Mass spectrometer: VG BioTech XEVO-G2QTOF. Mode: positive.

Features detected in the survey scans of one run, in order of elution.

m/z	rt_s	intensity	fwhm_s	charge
490.291	691	5.0e2	10	1
479.831	691	2.8e2	6	-
351.199	691	1.9e2	9	-
425.148	691	1.9e2	7	-
399.190	691	1.1e2	4	-
167.031	691	1.1e2	8	-
409.272	692	4.0e2	5	-
130.160	692	3.3e2	12	-
254.153	692	3.0e2	9	-
985.651	692	2.2e2	9	-
855.564	692	1.8e2	13	-
479.819	692	1.6e2	5	-
876.660	692	1.4e2	2	-
321.144	692	1.2e2	7	-
832.625	692	1.1e2	5	-
897.611	693	3.3e2	6	-
200.129	693	3.3e2	8	-
468.279	693	2.6e2	6	2
254.149	693	2.4e2	13	-
811.544	693	2.3e2	6	1
153.135	693	2.3e2	4	-
722.482	693	2.3e2	4	-
354.408	693	2.2e2	6	-
275.131	693	1.4e2	8	-
198.148	693	1.3e2	9	-
556.330	693	1.2e2	8	-
766.514	694	2.6e2	6	-
565.138	694	1.4e2	8	-
898.626	694	1.3e2	3	-
810.528	694	3.1e2	5	-
700.558	694	2.9e2	6	-
656.530	694	2.3e2	10	-
170.096	694	2.1e2	4	-
153.143	694	2.0e2	11	-
899.565	694	1.8e2	4	-
399.195	694	1.7e2	6	-
635.453	694	1.6e2	4	-
612.490	694	1.5e2	8	-
130.124	694	1.1e2	7	-
349.177	695	4.2e2	12	-
744.585	695	2.9e2	8	-
810.546	695	2.8e2	8	-
612.505	695	2.4e2	4	-
236.142	695	2.1e2	14	-
234.966	695	1.9e2	9	-
832.642	695	1.4e2	6	-
568.476	695	2.6e2	7	-
590.425	695	2.0e2	8	-
191.959	695	1.7e2	9	-
590.407	696	3.3e2	8	-
501.342	696	3.1e2	6	2
524.457	696	2.1e2	8	-
231.102	696	1.9e2	14	-
788.604	696	1.3e2	5	-
612.515	697	2.8e2	5	-
524.449	697	2.1e2	8	-
767.499	697	1.7e2	9	-
251.189	697	1.2e2	6	-
198.146	698	1.8e2	7	-
275.122	698	1.8e2	3	-
129.066	698	1.6e2	5	-
200.163	698	1.6e2	8	-
337.217	698	1.1e2	12	-
347.182	699	2.4e2	7	-
413.297	699	2.2e2	12	-
132.141	699	1.7e2	6	-
397.170	699	1.1e2	9	-
853.588	700	4.2e2	3	-
231.098	700	2.9e2	7	-
200.126	700	2.8e2	13	-
236.963	700	2.2e2	5	-
458.337	700	1.6e2	6	-
541.227	700	1.2e2	4	-
289.142	700	4.2e2	21	-
184.134	700	3.9e2	3	-
512.300	700	2.0e2	5	-
409.161	700	1.8e2	9	-
810.532	700	1.4e2	5	-
335.193	701	3.6e2	6	-
354.412	701	2.2e2	7	-
236.147	701	2.0e2	9	-
338.344	701	1.8e2	7	-
189.958	701	1.5e2	11	-
102.076	701	1.4e2	13	-
349.174	702	3.8e2	6	-
289.136	702	3.2e2	6	-
425.158	702	3.0e2	8	-
225.168	702	2.7e2	22	-
589.424	702	1.6e2	5	-
413.170	702	1.4e2	7	-
351.189	702	4.2e2	2	-
525.228	702	2.7e2	9	-
565.143	702	2.4e2	7	-
633.421	702	2.0e2	5	-
100.075	702	1.9e2	6	-
235.135	702	1.9e2	5	-
158.117	702	1.8e2	13	-
728.173	702	1.3e2	8	-
337.207	702	1.2e2	4	-
136.023	703	2.1e2	7	-
